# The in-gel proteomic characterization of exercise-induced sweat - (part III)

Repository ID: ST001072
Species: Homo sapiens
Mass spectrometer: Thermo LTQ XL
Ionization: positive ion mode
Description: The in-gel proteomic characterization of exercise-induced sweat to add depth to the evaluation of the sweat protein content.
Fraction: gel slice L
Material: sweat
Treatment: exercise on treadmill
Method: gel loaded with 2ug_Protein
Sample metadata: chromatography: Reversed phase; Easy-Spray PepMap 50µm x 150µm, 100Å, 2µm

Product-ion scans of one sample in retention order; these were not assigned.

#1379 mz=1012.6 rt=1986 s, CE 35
407.2 109
453.4 277
518.3 116
524.3 123
536.2 114
550.2 393
560.5 270
567.5 162
621.5 136
638.5 259
648.7 179
649.4 484
665.9 155
666.5 999
689.5 163
734.5 208
751.6 141
761.7 120
762.5 334
779.5 484
802.5 168
831.5 114
849.6 182
866.5 222
884.7 128
993.5 142
994.6 676
995.7 315

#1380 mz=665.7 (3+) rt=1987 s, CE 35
456.3 100
466.2 133
517.5 80
528.5 169
550.6 174
551.9 111
585.3 180
602.0 96
606.7 79
609.8 77
627.8 87
629.3 82
631.3 146
633.5 129
637.9 84
638.6 95
644.4 128
647.3 386
648.3 528
649.4 149
650.8 86
654.1 97
656.6 254
712.0 552
792.0 999
792.7 209
864.2 81
877.0 93

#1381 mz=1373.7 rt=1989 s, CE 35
453.5 102
560.4 181
567.4 130
666.6 145
689.5 271
802.6 107
867.7 107
911.4 103
981.8 114
992.2 263
992.9 163
1009.5 209
1010.6 442
1012.7 568
1027.6 436
1104.9 114
1105.6 114
1122.7 268
1123.8 234
1140.7 344
1209.7 151
1227.8 109
1229.8 445
1337.8 181
1338.8 150
1346.5 155
1355.7 999
1356.8 393

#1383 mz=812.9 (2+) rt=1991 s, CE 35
378.3 132
449.3 225
491.2 49
560.2 53
562.5 84
588.3 107
605.3 47
673.5 64
677.5 104
701.4 175
718.5 134
791.9 45
792.5 182
793.8 47
794.5 97
795.4 130
907.5 999
948.4 55
1020.5 224
1063.6 43
1134.6 200
1159.5 54
1176.5 111
1247.6 69
1249.8 112
1364.6 330
1407.7 46
1478.4 56

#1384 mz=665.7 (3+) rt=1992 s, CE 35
367.2 61
395.2 62
466.2 44
507.3 45
528.5 141
552.0 55
555.4 56
585.1 59
605.9 78
620.1 46
630.2 62
631.3 49
633.5 47
638.3 55
639.1 50
646.5 45
647.2 116
647.9 120
648.6 179
649.6 80
651.5 88
653.8 37
655.5 47
656.4 73
712.1 388
712.7 92
792.2 999
877.2 158

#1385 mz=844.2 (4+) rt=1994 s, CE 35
265.0 31
364.2 38
488.0 35
710.1 43
733.9 48
745.7 177
774.0 74
778.6 60
795.2 84
808.0 31
817.8 36
821.6 47
824.9 35
825.6 95
826.4 98
834.8 37
868.5 37
880.7 38
918.8 67
926.2 42
937.8 512
943.3 46
954.9 222
971.6 633
998.5 60
1004.5 999
1031.8 112
1037.6 991

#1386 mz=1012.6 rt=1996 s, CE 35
453.5 193
524.4 110
535.7 125
549.6 107
550.5 260
560.4 259
567.5 185
620.9 124
621.7 130
638.5 205
648.6 144
649.4 530
666.5 999
689.5 150
734.6 118
751.6 196
753.3 102
762.4 357
779.5 509
802.6 290
849.7 217
866.6 269
884.6 105
990.5 132
993.3 157
994.0 247
994.7 735
995.7 239

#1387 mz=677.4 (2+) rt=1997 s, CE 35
461.7 140
480.4 149
503.6 185
504.8 129
517.9 164
519.0 116
531.3 189
554.9 140
562.5 222
563.9 413
575.3 999
579.5 202
610.0 282
613.5 127
618.8 477
628.0 199
641.6 152
654.6 114
658.6 807
659.5 643
660.4 246
667.9 153
668.7 266
804.5 113
874.7 220
921.6 336
989.7 280
1034.8 301

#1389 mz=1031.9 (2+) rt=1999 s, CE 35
447.3 178
471.2 66
633.5 74
690.5 310
759.5 58
777.5 999
882.4 83
890.6 247
1003.7 106
1013.1 56
1014.3 251
1155.5 114
1163.7 281
1173.6 62
1250.6 54
1268.5 351
1286.6 237
1292.8 191
1355.6 108
1373.6 83
1393.8 144
1432.9 89
1450.8 426
1503.8 64
1521.8 245
1592.9 101
1598.7 156
1616.7 109

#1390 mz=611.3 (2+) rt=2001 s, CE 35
216.0 33
227.0 63
308.1 150
402.2 32
441.3 36
457.9 37
569.2 55
570.4 36
579.3 70
593.3 85
594.2 46
602.3 465
716.6 40
896.6 39
914.6 999

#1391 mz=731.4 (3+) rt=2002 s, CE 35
496.5 52
536.1 219
553.1 114
661.7 103
670.7 159
688.2 301
694.1 999
701.8 56
707.3 53
713.2 139
714.4 108
717.2 57
770.0 73
853.6 67
860.4 49
869.3 57
878.3 241
982.9 90
991.9 368
992.8 50
1009.6 56
1024.4 51
1040.1 78
1040.9 94
1070.7 276
1071.6 121
1122.7 61
1339.8 84

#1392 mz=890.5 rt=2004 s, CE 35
276.3 42
390.4 50
447.4 128
633.5 157
690.4 367
698.3 39
699.4 77
743.5 56
758.5 43
759.4 67
774.8 45
776.0 39
777.5 219
787.2 39
791.5 38
811.7 46
828.6 99
829.6 52
837.7 43
845.6 54
846.6 95
853.7 46
854.6 119
855.6 202
860.4 44
871.4 179
872.6 999
873.6 469

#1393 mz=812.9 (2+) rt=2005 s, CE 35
378.4 98
449.3 254
562.2 152
577.1 78
588.3 99
673.4 85
677.5 122
698.1 91
701.4 217
718.5 204
766.1 88
779.7 84
791.8 79
792.5 177
794.3 460
795.4 349
796.7 112
800.0 151
800.7 132
907.5 999
1020.5 228
1063.3 76
1134.6 224
1159.6 105
1176.7 89
1247.7 107
1249.7 128
1364.7 413

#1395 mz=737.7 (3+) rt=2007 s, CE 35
403.3 583
516.4 345
546.7 244
561.0 470
589.4 239
663.5 615
710.9 539
711.5 303
726.7 634
766.1 213
766.8 475
774.9 434
791.6 547
840.2 385
848.7 486
878.6 465
896.8 657
905.3 999
962.3 421
989.5 214
991.6 343
997.9 644
1025.0 581
1033.1 688
1033.7 709
1074.7 260
1091.7 335
1120.8 374

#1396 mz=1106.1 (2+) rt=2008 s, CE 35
551.4 188
663.7 207
664.5 285
779.5 446
861.5 163
878.6 645
879.6 178
956.8 522
991.6 521
1088.6 282
1089.3 289
1091.7 999
1092.7 365
1220.7 764
1221.8 195
1333.8 956
1334.9 428
1420.8 175
1432.8 709
1433.9 282
1547.9 855
1548.9 603
1661.0 223
1661.9 167
1775.0 258
1776.1 168
1809.0 374
1810.1 278

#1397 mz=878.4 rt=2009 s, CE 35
480.3 50
536.4 41
551.4 124
579.4 65
647.4 39
650.5 75
651.5 54
664.5 93
666.3 59
692.4 94
733.5 42
741.5 56
747.5 62
748.4 58
749.5 69
761.5 142
762.6 63
763.5 75
764.8 91
765.5 503
779.5 143
832.8 69
833.6 152
842.8 86
843.6 146
850.6 620
860.5 822
861.5 999

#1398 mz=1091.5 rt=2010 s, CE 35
403.3 233
516.3 178
557.4 135
559.4 79
663.4 208
672.4 156
727.4 80
769.5 93
774.6 140
786.5 131
791.7 143
798.5 106
815.4 112
839.6 141
840.5 203
856.7 130
857.5 345
874.5 223
893.6 80
910.6 173
911.5 309
920.7 112
927.8 236
928.6 335
945.5 258
1056.7 134
1073.9 423
1074.8 999

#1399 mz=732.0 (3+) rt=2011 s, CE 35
536.1 312
552.8 112
661.4 87
663.5 193
670.4 89
688.2 483
689.0 94
694.0 999
694.7 437
702.6 102
713.4 90
714.4 128
717.1 95
766.7 203
840.1 86
853.6 88
878.4 333
879.3 132
896.4 97
991.9 440
992.9 232
1024.9 170
1040.4 145
1041.4 101
1070.8 250
1071.8 159
1074.7 124
1122.7 88

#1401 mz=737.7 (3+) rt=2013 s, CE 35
403.3 534
516.5 266
546.8 243
561.0 322
646.7 218
663.5 496
710.9 548
726.5 509
766.7 379
774.9 251
791.5 393
839.8 208
848.7 360
878.6 403
896.2 180
896.8 423
905.0 579
905.6 331
962.3 357
989.1 258
991.6 292
997.9 461
1024.5 341
1025.2 190
1033.3 999
1074.7 181
1091.7 287
1120.7 249

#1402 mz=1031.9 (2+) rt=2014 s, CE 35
447.4 230
633.5 123
690.5 486
691.5 91
759.5 81
777.5 999
778.6 221
890.6 234
1003.8 105
1013.9 108
1014.7 335
1155.5 127
1268.6 361
1269.6 114
1286.5 306
1287.6 96
1315.7 168
1316.8 85
1355.6 161
1373.6 150
1444.8 129
1584.8 86
1598.7 176
1599.7 91
1602.8 232
1603.9 95
1616.7 163
1673.8 121

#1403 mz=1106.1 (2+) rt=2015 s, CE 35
551.3 169
663.6 163
664.5 348
779.5 369
878.6 655
956.6 355
957.2 213
991.6 534
1034.7 164
1087.7 287
1088.8 999
1089.9 205
1091.7 985
1092.7 301
1220.8 711
1221.8 183
1333.8 964
1334.8 360
1420.7 172
1432.9 690
1434.0 252
1547.8 685
1548.9 622
1661.0 222
1695.9 185
1775.0 271
1809.0 350
1810.1 218

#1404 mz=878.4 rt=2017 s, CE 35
480.4 73
536.4 47
551.4 149
579.5 65
650.5 82
651.5 70
664.4 137
666.5 72
692.5 96
741.5 77
744.5 47
747.5 58
748.5 80
749.5 69
761.5 155
762.5 62
763.5 97
764.8 104
765.5 571
779.5 145
832.6 65
833.6 189
842.7 69
843.6 195
850.6 713
860.0 179
860.7 999
861.6 985

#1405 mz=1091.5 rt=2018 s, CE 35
386.9 143
403.4 247
516.4 254
557.6 136
559.4 155
627.4 116
655.4 151
663.5 218
672.4 263
774.7 191
786.6 129
791.6 188
839.4 176
840.4 248
856.8 239
857.6 291
874.6 379
910.6 259
911.5 286
918.5 114
927.9 224
928.6 456
945.6 291
1026.7 154
1056.7 142
1072.6 194
1073.8 703
1074.7 999

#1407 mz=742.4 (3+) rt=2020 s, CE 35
417.3 576
530.4 522
561.0 370
609.5 222
646.6 244
677.5 879
702.3 221
711.1 999
731.1 722
766.4 623
767.1 226
775.1 366
805.6 710
840.2 375
848.5 340
878.5 491
896.5 347
905.0 293
905.7 229
934.6 232
962.4 231
991.6 403
997.8 359
1024.9 390
1033.4 798
1088.7 290
1105.7 315
1120.7 479

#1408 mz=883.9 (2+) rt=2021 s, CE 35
419.3 248
605.4 95
662.5 297
731.4 80
732.5 39
749.4 999
774.3 85
792.4 42
816.5 45
862.5 307
866.3 448
870.1 40
905.4 57
975.7 138
982.5 69
1000.5 496
1018.4 196
1069.4 55
1087.5 136
1105.5 57
1144.5 63
1312.6 41
1330.6 308
1348.6 200
1387.6 38
1405.7 41
1539.8 67
1620.6 41

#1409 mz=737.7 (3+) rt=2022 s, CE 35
403.3 491
516.4 278
560.8 285
589.5 236
663.5 455
702.2 226
711.1 682
726.5 522
766.7 615
775.0 267
791.5 396
840.0 331
848.5 230
878.5 468
879.6 207
896.8 449
905.0 525
905.6 307
962.2 353
989.3 296
991.6 306
997.6 257
1024.5 392
1025.3 260
1033.3 999
1034.4 231
1091.7 290
1120.7 272

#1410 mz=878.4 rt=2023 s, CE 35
480.3 71
551.5 108
579.4 64
633.4 50
650.4 68
651.4 67
664.3 135
666.4 70
692.6 62
719.7 87
741.4 81
746.6 51
747.5 55
748.5 66
749.5 67
761.5 141
762.6 51
763.6 104
765.4 610
779.5 130
832.7 70
833.6 151
842.6 90
843.6 155
850.5 640
859.9 244
860.6 892
861.6 999

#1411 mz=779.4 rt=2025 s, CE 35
276.2 76
447.3 100
448.3 120
480.3 68
534.4 44
551.5 98
568.3 53
579.4 52
586.4 92
587.3 89
633.7 81
634.5 220
647.4 45
664.4 103
666.5 149
699.5 48
716.5 116
717.5 80
733.6 66
734.6 131
742.5 99
743.5 170
744.5 89
748.5 59
751.5 171
760.5 811
761.5 999
762.5 559

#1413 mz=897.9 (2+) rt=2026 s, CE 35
447.3 210
633.5 122
690.4 381
759.5 50
774.4 83
777.5 999
792.4 31
869.5 63
871.4 39
872.5 63
873.5 35
880.2 267
887.5 45
982.4 65
1000.5 430
1003.7 130
1018.4 165
1069.6 48
1087.6 127
1105.5 70
1144.5 51
1330.6 155
1348.6 102
1567.9 34

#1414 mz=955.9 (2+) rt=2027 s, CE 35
447.4 290
690.5 565
730.2 133
777.1 158
777.7 999
890.6 323
911.4 133
923.6 105
924.8 139
928.9 97
933.5 165
937.6 319
938.4 529
940.4 94
1003.6 211
1021.4 89
1098.7 92
1116.8 493
1134.7 519
1163.7 327
1203.5 185
1221.5 205
1292.8 270
1432.9 124
1446.8 211
1450.8 306
1464.9 270
1521.8 138

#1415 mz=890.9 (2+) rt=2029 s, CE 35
390.3 61
433.4 57
447.4 199
633.5 160
673.5 51
676.4 99
690.5 371
691.6 90
699.4 63
759.5 70
763.6 252
777.5 289
778.6 125
811.6 57
828.6 81
829.6 69
837.7 55
846.7 76
854.6 143
855.7 200
856.6 54
860.4 55
872.6 999
873.6 721
874.6 143
876.5 88
1000.5 134
1330.7 59

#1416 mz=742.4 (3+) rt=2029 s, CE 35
289.3 110
339.5 99
560.9 126
568.5 130
598.3 81
665.6 155
677.6 139
682.5 158
696.6 76
698.5 127
703.0 83
707.5 225
708.5 107
711.5 196
712.7 79
713.9 74
720.1 76
724.5 759
725.5 999
726.5 94
733.0 94
766.6 146
805.5 69
878.8 82
896.7 127
905.4 70
935.6 78
1034.2 140

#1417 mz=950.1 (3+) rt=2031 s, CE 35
883.7 999
1324.9 89

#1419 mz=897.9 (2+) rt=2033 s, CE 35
447.3 194
633.5 113
690.5 362
759.5 45
774.5 77
777.5 999
869.4 58
870.9 32
872.7 65
873.7 39
875.2 31
880.2 258
884.1 34
887.4 47
982.5 58
1000.5 388
1003.6 122
1018.5 167
1069.5 46
1087.5 106
1105.6 52
1144.6 43
1330.6 162
1348.7 110

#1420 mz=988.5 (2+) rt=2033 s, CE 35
709.5 39
810.5 47
880.3 41
888.8 999
923.6 77

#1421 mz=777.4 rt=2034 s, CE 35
276.3 131
373.3 48
388.3 34
390.3 102
447.4 326
558.3 33
567.4 49
568.3 62
585.3 79
586.3 153
603.4 73
616.5 39
630.3 67
633.4 404
642.5 51
690.5 78
698.6 71
715.4 182
716.5 118
724.5 57
732.7 45
733.5 119
741.5 202
742.5 218
747.6 107
759.0 155
759.6 999
760.5 766

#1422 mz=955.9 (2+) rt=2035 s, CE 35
447.5 161
601.5 131
690.5 367
712.5 132
767.7 132
777.6 999
869.0 128
869.6 131
882.4 139
888.5 155
890.6 464
924.3 142
927.6 163
933.3 217
937.7 536
938.7 492
1003.2 162
1116.5 269
1134.7 706
1163.8 264
1203.5 370
1221.6 260
1292.9 256
1433.1 161
1447.0 266
1450.7 457
1464.8 220
1521.5 153

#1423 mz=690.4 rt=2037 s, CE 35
244.2 34
258.2 33
276.2 145
373.3 36
390.3 165
430.4 47
447.3 432
453.4 36
471.3 75
498.3 74
499.3 43
516.4 61
599.3 35
600.5 38
611.5 78
627.8 33
628.6 153
629.5 89
633.6 81
637.5 84
638.4 38
644.5 37
645.9 54
646.5 120
654.6 189
655.4 824
672.4 999
673.5 675

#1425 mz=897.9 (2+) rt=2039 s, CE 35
447.4 219
633.4 131
690.5 385
759.5 42
774.4 75
777.5 999
824.5 34
869.4 59
872.7 66
873.7 33
880.2 258
887.4 44
982.5 54
990.6 35
1000.5 408
1003.6 125
1018.5 165
1069.5 46
1087.5 121
1105.6 59
1144.7 52
1162.6 30
1330.6 153
1348.7 112
1567.8 33

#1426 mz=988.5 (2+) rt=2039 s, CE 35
709.5 40
810.5 44
880.3 40
888.8 999
923.6 75

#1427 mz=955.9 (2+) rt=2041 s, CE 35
447.3 236
633.5 153
690.5 460
691.5 97
730.2 112
777.5 999
778.5 159
890.5 342
937.9 171
938.6 183
1003.6 228
1021.5 75
1116.5 334
1117.6 91
1134.5 278
1163.7 272
1164.8 84
1203.6 162
1221.6 152
1292.8 146
1393.8 71
1446.7 174
1450.8 315
1451.9 105
1464.7 215
1465.7 92
1503.7 87
1521.8 173

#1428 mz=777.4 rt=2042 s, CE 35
276.2 130
373.4 53
388.3 37
390.3 106
447.3 320
457.3 30
540.3 35
567.3 48
568.3 72
585.3 94
586.3 157
603.3 66
630.5 59
633.5 375
642.4 43
690.4 74
698.5 70
714.8 33
715.6 175
716.6 104
724.6 64
733.6 147
741.6 207
742.6 199
747.5 104
759.0 203
759.6 999
760.6 787

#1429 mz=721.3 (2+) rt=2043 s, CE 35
447.3 286
462.1 134
494.4 155
526.4 259
546.5 173
560.4 439
568.8 291
571.7 223
580.5 277
608.8 185
618.9 206
656.6 179
658.3 133
675.5 340
678.5 182
685.4 199
686.4 228
689.3 513
690.6 323
698.6 867
702.5 999
703.4 886
704.0 281
704.7 156
705.6 384
711.7 325
844.4 163
1051.7 209

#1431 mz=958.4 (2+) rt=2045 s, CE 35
447.3 169
631.4 62
754.3 80
774.5 58
811.4 410
812.5 69
880.6 60
887.4 183
898.5 999
899.5 275
905.4 105
913.2 102
914.0 66
940.4 188
941.3 208
982.5 52
1000.5 386
1001.6 131
1011.5 232
1012.6 77
1018.4 146
1087.5 100
1105.7 59
1124.7 112
1144.6 54
1451.6 87
1452.8 59
1469.4 90

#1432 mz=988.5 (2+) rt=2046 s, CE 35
709.4 42
810.5 39
880.3 43
888.7 999
923.6 72

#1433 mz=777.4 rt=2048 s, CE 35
276.2 97
388.3 42
390.3 83
447.4 269
457.3 35
558.3 35
567.3 41
568.3 57
585.4 75
586.4 127
603.3 67
616.4 37
630.4 46
633.5 330
642.4 37
690.5 64
698.5 67
715.6 131
716.5 88
724.5 49
732.7 36
733.5 112
741.5 144
742.5 188
747.5 93
759.5 999
760.5 676

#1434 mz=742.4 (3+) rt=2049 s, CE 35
417.4 159
530.5 288
560.9 157
646.4 174
660.1 119
665.8 128
677.6 399
682.7 147
698.5 234
704.2 257
707.7 132
708.7 117
711.1 337
724.5 384
725.5 999
726.6 179
731.1 409
766.6 322
775.2 128
805.5 231
848.4 164
878.6 276
904.8 190
991.7 130
1007.3 147
1033.1 195
1055.6 175
1120.7 173

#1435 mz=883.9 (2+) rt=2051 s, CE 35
419.2 201
447.3 71
605.5 120
662.4 266
690.5 97
731.4 92
749.5 999
774.4 84
777.5 228
842.4 59
853.4 103
856.8 62
860.4 57
861.9 58
862.6 278
865.1 97
865.9 367
866.6 333
869.8 69
975.9 99
990.6 57
1000.6 450
1018.5 192
1069.5 81
1087.5 107
1105.5 64
1330.7 191
1348.5 227

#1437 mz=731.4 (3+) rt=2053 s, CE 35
496.4 52
536.1 179
553.0 53
661.6 91
670.5 63
671.2 67
688.1 338
694.1 999
708.8 55
713.3 130
714.4 161
770.3 97
844.6 57
851.3 57
853.6 83
878.0 128
878.7 72
983.0 72
991.6 156
992.3 186
1009.5 42
1023.9 71
1040.5 184
1070.7 249
1071.7 85
1122.7 48
1171.9 43
1339.9 65

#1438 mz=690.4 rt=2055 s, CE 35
216.1 33
244.3 47
258.2 37
276.2 189
373.3 50
390.4 119
412.2 35
429.3 68
430.4 48
447.3 440
454.2 37
471.4 73
481.3 56
498.4 70
499.4 69
516.3 56
611.5 90
628.5 164
629.6 114
633.5 120
637.5 88
645.6 45
646.5 145
654.7 240
655.5 863
671.5 161
672.5 999
673.5 739

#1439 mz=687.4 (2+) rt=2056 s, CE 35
344.2 44
347.3 76
362.2 132
507.0 76
554.0 45
560.5 99
572.6 59
587.1 142
613.0 40
615.3 40
651.5 57
652.5 50
655.8 65
656.6 50
657.8 46
659.2 116
667.4 131
668.4 153
669.4 270
670.4 78
671.7 46
802.7 170
814.5 53
914.6 103
1010.6 45
1012.7 999
1027.6 46
1141.0 40
